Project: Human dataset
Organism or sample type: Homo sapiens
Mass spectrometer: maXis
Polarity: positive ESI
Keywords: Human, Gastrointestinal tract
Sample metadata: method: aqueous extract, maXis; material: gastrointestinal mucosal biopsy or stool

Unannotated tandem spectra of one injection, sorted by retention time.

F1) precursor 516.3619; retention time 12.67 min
162.051 151
227.162 191
240.052 127
266.976 131
276.997 129
295.146 220
304.896 131
307.097 131
325.948 134
327.292 143
371.059 129
375.722 129
399.299 155
419.244 134
433.129 158
469.359 139
484.356 124
516.361 999

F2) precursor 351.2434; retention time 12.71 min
109.105 84
110.093 72
115.961 74
117.954 77
124.992 85
125.010 71
155.032 75
165.156 86
184.071 999
184.105 73
184.979 68
195.136 83
204.083 73
230.135 113
264.264 578
265.268 156
281.124 75
349.170 110

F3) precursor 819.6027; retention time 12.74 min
151.011 75
167.067 102
168.038 76
211.073 84
274.080 82
284.809 96
303.988 167
311.011 90
313.040 79
402.111 87
412.319 106
481.375 93
491.723 81
525.510 76
579.477 78
605.530 100
752.630 76
819.606 999

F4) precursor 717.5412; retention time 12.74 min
135.117 134
184.069 215
205.112 166
239.052 152
252.259 340
254.242 159
264.106 128
264.265 683
264.326 148
265.268 401
282.282 197
284.816 143
506.488 132
518.479 296
519.484 123
520.491 117
537.501 154
717.540 999

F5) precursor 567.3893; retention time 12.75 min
134.090 151
164.916 116
257.184 127
275.916 134
281.988 129
284.809 131
302.147 114
327.899 132
346.776 166
360.996 114
369.933 131
377.198 140
469.789 120
472.407 120
493.050 155
504.160 134
563.368 132
567.393 999

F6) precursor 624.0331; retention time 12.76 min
477.988 50
540.005 122
558.014 41
622.029 999

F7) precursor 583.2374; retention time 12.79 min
121.035 33
168.173 31
209.997 31
236.162 30
254.926 37
258.087 30
284.809 31
299.134 52
329.235 30
333.753 46
362.743 32
455.971 35
470.126 37
484.085 33
535.373 37
558.016 62
580.354 39
583.237 999

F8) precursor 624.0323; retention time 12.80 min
477.988 53
540.004 134
558.013 44
622.029 999

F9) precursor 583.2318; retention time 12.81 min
181.079 68
184.884 99
190.894 82
193.153 68
198.177 69
221.988 73
235.141 72
250.071 68
301.132 87
349.956 68
472.118 69
509.835 69
516.743 89
517.652 73
523.280 71
558.009 113
581.404 88
583.230 999

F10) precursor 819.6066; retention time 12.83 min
140.903 109
182.946 83
184.074 135
203.065 109
258.857 94
281.178 107
284.802 152
343.029 112
413.741 86
418.290 104
436.805 92
592.367 101
619.007 89
620.175 105
635.540 84
647.462 92
690.488 91
819.605 999

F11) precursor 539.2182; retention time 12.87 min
62.966 95
123.041 107
135.101 97
147.122 92
165.096 122
176.005 100
177.003 126
184.988 105
237.192 95
275.827 94
285.987 100
301.100 107
341.015 89
356.055 91
370.672 138
381.058 89
443.291 97
539.216 999

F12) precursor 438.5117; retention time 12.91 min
141.962 110
145.019 102
153.011 94
157.018 102
159.976 99
169.015 94
173.019 133
184.901 107
184.985 93
194.042 94
199.013 99
213.046 96
217.039 96
243.295 93
271.328 94
273.938 101
349.187 93
438.511 999

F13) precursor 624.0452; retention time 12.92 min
477.998 46
540.016 135
558.026 48
622.041 999

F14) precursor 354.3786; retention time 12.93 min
50.937 67
103.098 70
115.968 58
125.004 56
184.077 543
190.110 59
228.237 56
231.123 54
238.135 70
264.271 89
265.277 61
266.293 61
280.018 61
284.301 274
285.307 97
302.799 69
305.882 75
354.377 999

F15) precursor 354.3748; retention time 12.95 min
106.856 105
125.000 208
126.981 99
135.120 87
143.004 113
158.182 83
165.983 86
172.168 84
184.073 541
186.185 97
214.124 106
229.161 78
264.268 113
284.296 453
285.298 131
287.906 87
329.355 86
354.374 999

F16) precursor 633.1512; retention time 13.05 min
209.032 68
223.886 47
224.066 52
225.048 82
227.042 60
268.996 53
285.009 61
286.012 48
287.009 85
300.063 94
301.057 103
355.071 112
356.071 94
357.069 147
358.068 59
361.029 55
371.099 61
633.152 999

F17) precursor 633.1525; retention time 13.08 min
107.033 84
157.128 83
185.017 91
223.065 135
225.056 158
283.052 112
294.067 84
300.059 182
301.066 185
302.063 137
343.014 135
355.076 103
356.074 119
357.075 230
358.069 108
359.063 141
432.094 117
633.152 999

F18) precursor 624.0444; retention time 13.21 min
455.994 42
477.998 61
540.016 124
558.025 53
622.041 999

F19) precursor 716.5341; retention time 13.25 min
123.121 168
134.106 61
135.119 136
137.139 59
175.148 83
184.076 279
184.894 65
220.226 61
222.238 61
239.238 61
263.239 68
282.287 86
285.886 63
306.282 181
313.277 66
575.513 999
576.513 517
577.511 135

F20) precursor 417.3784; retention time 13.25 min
116.049 114
137.106 141
149.027 999
157.103 116
158.977 116
162.054 144
163.025 111
165.023 121
176.987 129
184.075 161
213.237 144
216.928 116
225.048 146
229.977 141
242.852 116
276.173 114
301.141 169
334.843 114

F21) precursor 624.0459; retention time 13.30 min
477.999 48
540.016 112
558.026 45
622.041 999

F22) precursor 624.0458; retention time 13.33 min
477.998 49
540.016 129
558.026 45
622.042 999

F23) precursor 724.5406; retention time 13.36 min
85.869 121
105.075 114
129.057 139
133.099 185
171.122 155
185.133 170
213.807 115
269.228 130
279.275 269
283.742 118
330.281 122
361.279 999
361.355 136
362.285 289
364.268 640
365.272 142
722.506 112
724.540 114

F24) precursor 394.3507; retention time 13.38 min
134.098 152
135.101 17
158.994 11
161.000 6
212.934 7
282.222 11
322.255 31
323.264 32
324.266 12
333.177 11
367.203 8
394.351 999

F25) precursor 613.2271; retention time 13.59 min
104.107 105
108.085 87
123.118 81
135.115 102
177.046 90
184.888 78
192.015 93
284.813 87
335.133 98
447.407 87
464.079 128
465.399 101
474.985 82
483.461 78
557.195 96
610.416 119
611.299 128
613.229 999

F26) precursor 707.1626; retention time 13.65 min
149.042 76
184.075 128
268.005 50
281.049 55
288.008 50
299.061 77
355.065 176
356.066 76
357.066 189
358.061 107
359.028 49
360.025 58
361.024 58
372.100 49
373.095 57
415.176 53
430.087 51
707.161 999

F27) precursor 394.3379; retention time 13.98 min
87.095 104
118.076 144
134.093 267
158.965 123
160.984 203
174.986 100
190.094 135
201.002 114
263.155 108
278.087 100
320.165 106
322.245 152
349.150 106
349.212 106
351.226 125
357.238 114
383.755 100
394.340 999

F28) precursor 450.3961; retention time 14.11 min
90.978 116
123.115 91
134.089 91
137.062 125
148.031 95
158.016 95
182.038 109
190.013 91
271.164 118
284.808 155
307.179 113
323.149 116
361.114 123
363.150 114
375.210 104
392.138 113
448.266 125
450.394 999

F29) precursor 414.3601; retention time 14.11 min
116.901 59
125.088 83
184.881 66
207.166 62
229.968 64
246.175 78
254.985 74
257.151 71
278.214 87
284.799 71
305.235 64
317.277 64
328.175 71
369.144 78
395.274 73
412.284 85
412.482 73
414.358 999

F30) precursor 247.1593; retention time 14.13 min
107.058 109
124.083 999
124.105 90
126.081 111
133.966 66
148.079 77
158.090 106
165.117 112
167.115 76
177.123 71
189.104 70
196.977 85
203.106 90
204.863 77
221.215 74
224.854 71
231.151 71
231.880 82

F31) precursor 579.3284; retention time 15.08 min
140.966 101
174.009 105
175.965 129
176.056 115
179.056 111
200.069 103
215.119 101
227.088 127
232.900 101
260.876 109
273.130 103
326.166 123
327.212 109
352.208 109
428.045 101
445.109 113
575.847 131
579.332 999

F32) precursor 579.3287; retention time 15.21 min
120.987 122
146.911 122
158.965 108
176.057 158
259.117 127
272.140 116
297.971 124
301.184 133
310.815 116
324.840 122
326.192 129
343.107 114
345.146 124
373.238 122
399.105 110
532.389 148
577.223 116
579.329 999

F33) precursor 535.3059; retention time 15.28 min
109.103 100
117.026 98
158.955 199
162.044 168
176.054 111
182.999 108
184.884 111
241.093 123
255.045 110
268.946 95
325.212 96
356.161 120
365.152 95
392.004 105
403.159 115
493.144 121
533.386 188
535.304 999

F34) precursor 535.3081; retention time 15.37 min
134.095 138
158.956 207
161.036 157
162.046 174
188.030 109
195.995 115
204.057 128
212.227 117
218.895 124
242.949 122
283.154 103
301.200 226
343.219 105
371.210 109
492.086 107
532.420 113
533.456 166
535.308 999

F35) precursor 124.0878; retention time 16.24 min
93.057 67
107.060 250
108.060 63
108.075 69
119.887 63
120.081 86
121.087 104
121.968 48
124.087 999

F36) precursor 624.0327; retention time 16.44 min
477.988 48
540.004 118
558.014 44
622.029 999

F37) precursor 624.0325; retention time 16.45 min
477.987 58
540.005 142
558.016 47
622.029 999

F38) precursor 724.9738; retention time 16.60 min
129.101 228
166.071 134
186.918 122
195.118 133
311.214 129
424.763 133
430.187 136
582.004 293
606.202 124
622.032 207
681.947 210
683.949 210
685.961 131
701.961 999
702.949 235
703.957 578
705.989 147
724.972 163

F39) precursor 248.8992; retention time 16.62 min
113.964 309
115.959 999
124.089 123
128.960 65
133.971 104
143.858 70
146.901 104
148.087 81
156.889 96
175.903 71
185.874 66
190.871 99
191.058 68
193.921 70
203.875 85
204.855 74
226.896 65
228.184 67

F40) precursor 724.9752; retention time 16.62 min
129.033 142
143.124 140
362.871 136
454.729 142
488.730 136
562.019 173
638.938 138
681.957 192
682.251 138
683.950 192
701.956 999
702.972 259
703.953 596
704.981 154
705.963 252
711.959 369
713.957 144
724.977 144

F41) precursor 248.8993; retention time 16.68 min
97.989 111
113.963 190
115.959 999
128.895 96
133.968 194
148.090 187
153.961 110
156.887 108
158.936 206
174.897 196
176.938 104
189.119 172
195.866 107
201.863 99
203.934 101
208.883 160
243.873 148
245.798 99

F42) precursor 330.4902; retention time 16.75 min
127.865 153
128.871 138
143.856 157
172.861 211
189.872 169
190.872 999
200.867 518
202.872 327
208.881 714
218.868 210
219.875 168
226.892 615
237.903 228
246.861 392
250.882 147
254.887 149
264.872 300
282.884 466

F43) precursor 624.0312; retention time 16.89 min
477.988 45
540.004 115
558.015 41
622.029 999

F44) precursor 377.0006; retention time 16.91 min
115.960 999
133.970 330
165.031 170
167.934 205
182.970 211
204.976 288
244.925 253
246.920 314
247.933 298
248.919 199
269.934 209
272.932 211
309.955 199
331.949 170
333.144 211
335.167 304
355.189 195
355.958 217

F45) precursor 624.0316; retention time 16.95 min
477.987 45
540.004 118
558.013 42
622.028 999

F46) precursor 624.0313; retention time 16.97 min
540.004 113
622.028 999
